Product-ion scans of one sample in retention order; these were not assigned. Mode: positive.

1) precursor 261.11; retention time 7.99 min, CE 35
++++ (> 60 %): 163.08

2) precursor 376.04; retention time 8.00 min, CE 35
++++ (> 60 %): 307.96

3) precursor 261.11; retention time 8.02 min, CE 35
++++ (> 60 %): 163.07

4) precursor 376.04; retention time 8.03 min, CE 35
++++ (> 60 %): 307.95

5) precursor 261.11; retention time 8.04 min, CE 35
++++ (> 60 %): 163.07

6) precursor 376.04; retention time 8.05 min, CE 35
++++ (> 60 %): 307.95

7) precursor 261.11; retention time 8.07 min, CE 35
++++ (> 60 %): 163.09

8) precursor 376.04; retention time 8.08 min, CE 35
++++ (> 60 %): 307.97

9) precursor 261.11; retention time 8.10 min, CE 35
++++ (> 60 %): 163.08

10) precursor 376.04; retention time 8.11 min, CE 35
++++ (> 60 %): 307.97

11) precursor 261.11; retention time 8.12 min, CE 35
++++ (> 60 %): 163.05

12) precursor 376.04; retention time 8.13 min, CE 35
++++ (> 60 %): 307.95

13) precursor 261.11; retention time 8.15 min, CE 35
++++ (> 60 %): 163.09

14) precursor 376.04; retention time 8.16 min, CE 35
++++ (> 60 %): 307.99

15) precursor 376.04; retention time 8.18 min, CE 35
++++ (> 60 %): 307.95

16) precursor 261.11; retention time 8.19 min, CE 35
++++ (> 60 %): 163.07

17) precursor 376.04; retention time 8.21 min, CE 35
++++ (> 60 %): 307.96

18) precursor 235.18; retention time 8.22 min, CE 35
++++ (> 60 %): 86.11

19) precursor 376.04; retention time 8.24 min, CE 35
++++ (> 60 %): 307.97

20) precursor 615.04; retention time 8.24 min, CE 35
++++ (> 60 %): 422.97 | ++ (5–25 %): 404.96

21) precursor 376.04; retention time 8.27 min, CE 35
++++ (> 60 %): 307.97

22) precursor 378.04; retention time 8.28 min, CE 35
++++ (> 60 %): 309.97

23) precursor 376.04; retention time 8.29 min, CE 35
++++ (> 60 %): 307.97

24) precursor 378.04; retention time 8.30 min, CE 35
++++ (> 60 %): 309.98

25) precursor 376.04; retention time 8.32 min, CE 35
++++ (> 60 %): 307.96

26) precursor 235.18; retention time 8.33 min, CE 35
++++ (> 60 %): 86.12

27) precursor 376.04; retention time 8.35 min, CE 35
++++ (> 60 %): 307.96

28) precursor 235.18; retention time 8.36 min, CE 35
++++ (> 60 %): 86.10

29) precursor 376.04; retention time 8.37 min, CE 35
++++ (> 60 %): 307.99

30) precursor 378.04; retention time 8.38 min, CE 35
++++ (> 60 %): 309.99

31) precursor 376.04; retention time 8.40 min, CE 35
++++ (> 60 %): 307.98

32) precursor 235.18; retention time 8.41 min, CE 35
++++ (> 60 %): 86.10

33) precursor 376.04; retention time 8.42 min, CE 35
++++ (> 60 %): 307.96

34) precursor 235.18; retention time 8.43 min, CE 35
++++ (> 60 %): 86.07

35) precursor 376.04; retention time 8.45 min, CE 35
++++ (> 60 %): 307.97

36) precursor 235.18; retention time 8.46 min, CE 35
++++ (> 60 %): 86.07

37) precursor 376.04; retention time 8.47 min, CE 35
++++ (> 60 %): 307.96

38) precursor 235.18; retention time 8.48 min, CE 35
++++ (> 60 %): 86.10

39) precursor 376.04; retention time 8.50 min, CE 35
++++ (> 60 %): 307.94

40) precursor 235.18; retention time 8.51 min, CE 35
++++ (> 60 %): 86.10

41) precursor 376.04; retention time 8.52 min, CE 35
++++ (> 60 %): 307.96

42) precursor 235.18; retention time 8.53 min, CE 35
++++ (> 60 %): 86.08

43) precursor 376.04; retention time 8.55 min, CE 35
++++ (> 60 %): 307.95

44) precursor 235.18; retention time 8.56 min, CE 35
++++ (> 60 %): 86.11

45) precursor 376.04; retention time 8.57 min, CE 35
++++ (> 60 %): 307.98

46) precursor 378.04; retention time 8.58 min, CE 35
++++ (> 60 %): 310.00

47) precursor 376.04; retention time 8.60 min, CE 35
++++ (> 60 %): 308.00

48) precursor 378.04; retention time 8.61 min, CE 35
++++ (> 60 %): 309.96

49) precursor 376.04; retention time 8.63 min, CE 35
++++ (> 60 %): 307.96

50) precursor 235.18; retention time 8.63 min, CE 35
++++ (> 60 %): 86.09

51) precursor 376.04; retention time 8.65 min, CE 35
++++ (> 60 %): 307.97

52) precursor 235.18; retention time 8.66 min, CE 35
++++ (> 60 %): 86.12

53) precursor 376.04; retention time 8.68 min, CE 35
++++ (> 60 %): 307.96

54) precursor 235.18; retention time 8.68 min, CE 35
++++ (> 60 %): 86.10

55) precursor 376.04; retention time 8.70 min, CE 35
++++ (> 60 %): 308.00

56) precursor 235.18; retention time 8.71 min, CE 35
++++ (> 60 %): 86.13

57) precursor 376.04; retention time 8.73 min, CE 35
++++ (> 60 %): 307.98

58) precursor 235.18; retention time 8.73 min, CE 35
++++ (> 60 %): 86.10

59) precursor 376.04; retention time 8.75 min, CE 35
++++ (> 60 %): 307.98

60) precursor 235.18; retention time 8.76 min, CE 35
++++ (> 60 %): 86.10

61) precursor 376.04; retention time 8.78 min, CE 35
++++ (> 60 %): 307.97

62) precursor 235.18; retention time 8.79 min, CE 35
++++ (> 60 %): 86.10

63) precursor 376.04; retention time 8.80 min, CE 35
++++ (> 60 %): 307.96

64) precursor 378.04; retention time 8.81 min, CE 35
++++ (> 60 %): 309.94

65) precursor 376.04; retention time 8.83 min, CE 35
++++ (> 60 %): 307.98

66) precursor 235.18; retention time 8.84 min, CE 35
++++ (> 60 %): 86.09

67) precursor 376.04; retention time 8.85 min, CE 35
++++ (> 60 %): 307.98

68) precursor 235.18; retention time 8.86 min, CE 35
++++ (> 60 %): 86.09

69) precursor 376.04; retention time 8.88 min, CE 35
++++ (> 60 %): 307.96

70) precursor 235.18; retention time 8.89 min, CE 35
++++ (> 60 %): 86.10

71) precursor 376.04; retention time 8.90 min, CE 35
++++ (> 60 %): 307.98

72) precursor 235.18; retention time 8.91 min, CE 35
++++ (> 60 %): 86.10

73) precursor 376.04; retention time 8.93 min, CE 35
++++ (> 60 %): 307.95

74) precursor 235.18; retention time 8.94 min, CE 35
++++ (> 60 %): 86.11

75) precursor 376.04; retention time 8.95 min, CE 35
++++ (> 60 %): 307.99

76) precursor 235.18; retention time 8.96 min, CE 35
++++ (> 60 %): 86.12

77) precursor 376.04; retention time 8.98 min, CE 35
++++ (> 60 %): 307.98

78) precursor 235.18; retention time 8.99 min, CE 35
++++ (> 60 %): 86.12

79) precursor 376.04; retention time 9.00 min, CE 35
++++ (> 60 %): 307.97

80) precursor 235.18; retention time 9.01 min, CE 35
++++ (> 60 %): 86.08

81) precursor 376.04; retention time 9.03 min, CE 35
++++ (> 60 %): 307.97

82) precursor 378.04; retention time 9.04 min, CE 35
++++ (> 60 %): 309.95

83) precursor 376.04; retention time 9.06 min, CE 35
++++ (> 60 %): 308.00

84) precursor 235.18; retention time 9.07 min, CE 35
++++ (> 60 %): 86.11

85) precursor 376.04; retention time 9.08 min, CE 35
++++ (> 60 %): 307.98

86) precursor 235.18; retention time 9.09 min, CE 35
++++ (> 60 %): 86.10

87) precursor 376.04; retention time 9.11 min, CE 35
++++ (> 60 %): 307.97

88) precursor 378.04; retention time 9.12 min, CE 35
++++ (> 60 %): 309.96

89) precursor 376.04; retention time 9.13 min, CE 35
++++ (> 60 %): 307.96

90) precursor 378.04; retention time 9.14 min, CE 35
++++ (> 60 %): 309.95

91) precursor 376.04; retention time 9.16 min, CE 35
++++ (> 60 %): 307.96

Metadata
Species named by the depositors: Eucommia ulmoides
MS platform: LTQ-FT (Thermo Fisher Scientific)
Run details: organism: Eucommia ulmoides; isolate: KDRI2022_SE33_EU0001; tissue: leaf
Data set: Eucommia ulmoides leaf metabolite analysis
